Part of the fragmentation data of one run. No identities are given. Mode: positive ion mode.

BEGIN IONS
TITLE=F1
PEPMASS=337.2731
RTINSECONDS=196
122.0655 88
128.0384 66
151.0168 60
189.0668 61
193.1374 69
201.0337 68
211.1439 60
214.0369 62
225.1424 73
226.0002 86
233.0888 77
249.0897 219
251.9915 59
267.1014 233
268.0924 69
275.8028 66
280.1228 61
285.1118 367
287.1411 105
294.0707 69
294.2053 80
295.0970 557
296.0998 156
298.0925 67
298.1268 59
303.1260 194
305.1571 73
313.1048 916
314.1087 259
315.1112 164
317.1556 74
320.1504 61
331.1156 999
332.1172 215
335.1716 61
335.2846 76
END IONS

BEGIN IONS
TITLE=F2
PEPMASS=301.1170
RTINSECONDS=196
121.0890 171
126.0733 160
130.0620 323
141.0543 166
146.0582 458
155.0795 166
157.0728 999
158.0570 414
167.0592 152
169.0069 182
171.1091 154
173.1667 171
175.0853 301
175.1496 177
179.0800 221
185.0700 450
186.0688 199
194.1133 248
207.0890 152
209.1101 152
211.0866 372
212.9552 154
226.9946 171
230.0633 171
239.0698 163
239.1098 177
247.0904 157
254.1262 292
256.1025 152
258.2450 152
282.1220 704
283.1068 287
284.1154 215
285.1130 171
285.1414 163
299.1387 171
END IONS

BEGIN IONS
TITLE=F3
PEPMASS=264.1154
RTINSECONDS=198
94.0629 93
97.0980 109
97.9904 125
112.0384 107
120.9817 113
123.1188 111
124.0702 107
127.0494 117
131.0418 85
137.1136 91
138.0100 99
147.0542 109
158.9493 87
159.1150 121
160.0880 117
164.0938 129
165.0512 111
172.1076 93
174.9954 129
177.0034 101
180.1015 145
189.0585 95
190.0642 123
194.9849 107
201.0083 87
203.1158 127
214.0660 163
217.0698 85
219.0913 447
220.1013 127
222.0060 127
233.1070 113
247.0825 203
261.1303 87
262.0941 127
264.1121 999
END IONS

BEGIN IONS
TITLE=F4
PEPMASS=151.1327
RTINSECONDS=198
103.0501 81
107.0685 64
110.0121 92
110.0565 86
111.0798 65
118.0593 84
120.0808 110
128.0181 102
129.0379 105
132.0099 94
134.0951 398
135.1033 999
136.1055 234
137.1533 38
148.1107 62
149.1322 60
151.1306 285
END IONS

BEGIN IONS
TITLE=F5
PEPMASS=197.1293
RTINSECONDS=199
97.9944 122
98.9581 118
104.9865 146
109.0900 104
110.0086 144
113.9402 115
118.0663 118
118.9242 100
118.9958 100
124.1136 104
125.1187 126
131.0419 144
136.0044 111
139.9851 155
140.9551 133
141.1300 122
141.9848 141
142.0701 131
143.0587 109
153.1369 104
154.0753 135
155.0742 111
157.0748 329
158.0274 128
158.0824 250
161.0675 176
165.1433 96
169.1362 342
171.0961 163
173.0779 141
174.0793 122
177.0352 122
182.0458 181
182.1344 96
184.0868 107
197.1283 999
END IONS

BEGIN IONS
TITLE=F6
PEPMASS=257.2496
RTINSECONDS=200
103.0744 77
109.0754 104
112.0784 67
122.0853 89
124.0303 111
128.0407 107
152.0212 101
154.0721 114
155.0444 84
160.0201 85
165.1356 112
167.9943 132
168.0665 82
170.0045 102
177.0908 74
177.1624 94
183.0433 69
192.0641 89
192.0890 77
195.0461 94
200.0614 89
211.1372 97
213.0104 104
213.9205 84
220.0916 111
229.0442 97
230.1100 166
231.1181 70
239.1219 124
245.0238 102
248.1293 999
248.1737 92
249.0904 82
251.1015 84
252.0453 80
255.1154 104
END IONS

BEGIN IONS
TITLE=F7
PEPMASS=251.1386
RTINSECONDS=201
97.9944 90
98.0575 98
109.0821 94
110.0692 117
118.0123 98
123.0858 122
137.0781 124
146.0954 101
147.0181 111
153.0266 101
154.0178 100
155.1214 128
165.1408 178
179.0695 124
182.0771 140
191.0616 101
200.0615 121
211.1094 96
211.1439 999
212.1507 101
213.1037 155
219.0302 101
219.1274 100
229.0564 142
233.0374 90
233.1240 530
234.1263 128
236.0976 117
239.1039 109
239.1254 88
240.1544 109
241.1145 100
248.1278 195
248.2072 138
249.0899 113
249.1015 90
END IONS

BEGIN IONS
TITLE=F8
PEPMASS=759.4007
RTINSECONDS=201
234.1311 47
249.0888 314
267.1003 419
285.1123 447
286.1186 164
289.1041 48
293.1195 77
294.1323 47
295.1074 46
303.1223 665
304.1235 55
305.1296 76
311.1255 350
329.1404 131
331.1435 49
337.0826 63
339.1245 234
344.1838 46
354.0638 49
357.1314 292
358.1364 120
375.1424 392
376.1491 70
477.2344 82
548.2420 82
549.2561 999
549.4876 61
550.2545 308
551.2631 107
566.2665 61
566.8243 47
567.2682 524
568.2692 192
569.2739 106
653.8733 46
715.4600 94
END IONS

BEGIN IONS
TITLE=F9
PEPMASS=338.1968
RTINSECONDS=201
142.9945 84
165.1399 113
186.0932 87
187.0664 97
206.0937 95
211.1465 134
212.0473 86
221.0938 82
225.1366 84
248.1403 144
249.0924 242
253.1209 87
267.1014 381
268.0999 107
269.1410 102
281.1166 107
285.1088 270
294.1475 120
295.0945 595
296.0968 312
297.1369 141
298.0756 103
298.1281 157
299.1416 97
303.1208 270
307.1283 87
313.1064 847
313.1988 95
314.1200 165
315.1437 112
324.1227 84
331.1156 999
332.1183 155
333.1178 112
336.2002 89
338.1930 97
END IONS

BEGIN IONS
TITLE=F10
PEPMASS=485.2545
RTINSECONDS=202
131.0023 116
138.1223 71
162.0307 102
180.0380 144
183.1499 120
188.0584 74
208.0696 65
211.1436 189
231.1211 61
233.1248 80
234.1331 68
253.1004 93
255.1064 82
265.1235 88
275.1130 81
276.1357 99
277.1085 70
279.1170 86
291.1292 110
293.1230 166
294.1678 74
315.1528 78
321.0877 85
336.6891 66
344.1541 86
352.1606 84
354.1647 71
410.2399 72
435.2354 85
442.0273 72
458.0148 62
461.5625 67
465.2417 160
466.2407 85
483.2529 745
485.2507 999
END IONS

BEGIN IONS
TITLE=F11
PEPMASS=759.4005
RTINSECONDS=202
126.9485 145
219.0388 166
249.0890 584
264.9618 164
267.0999 360
268.1039 212
269.0690 154
269.1180 174
285.1119 678
286.1084 239
287.1210 171
290.0970 154
293.1083 299
295.1873 212
303.1209 816
307.0529 147
311.1258 263
312.1295 246
329.1363 169
338.1953 145
339.1208 333
340.1281 205
355.1936 162
357.1338 639
358.1349 299
361.1236 212
375.1370 215
376.1476 236
444.1890 150
524.0983 171
549.2567 999
550.2657 661
551.2606 152
565.2378 179
567.2653 876
568.2719 302
END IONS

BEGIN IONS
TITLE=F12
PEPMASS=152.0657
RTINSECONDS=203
105.0579 52
106.0803 46
107.9579 33
109.0754 44
110.0092 58
110.9721 96
111.0106 59
116.9336 52
118.0619 46
119.0706 67
128.0181 50
132.0027 35
133.0084 40
133.0658 28
134.0965 26
135.0798 53
135.1034 484
136.1060 158
137.1113 45
138.0988 48
143.0586 40
147.0445 57
149.1783 46
150.0144 55
150.1269 999
END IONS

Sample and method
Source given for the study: mixed oral bacterial isolates
Mass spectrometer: maXis
Sample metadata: material: biofilm extract
Data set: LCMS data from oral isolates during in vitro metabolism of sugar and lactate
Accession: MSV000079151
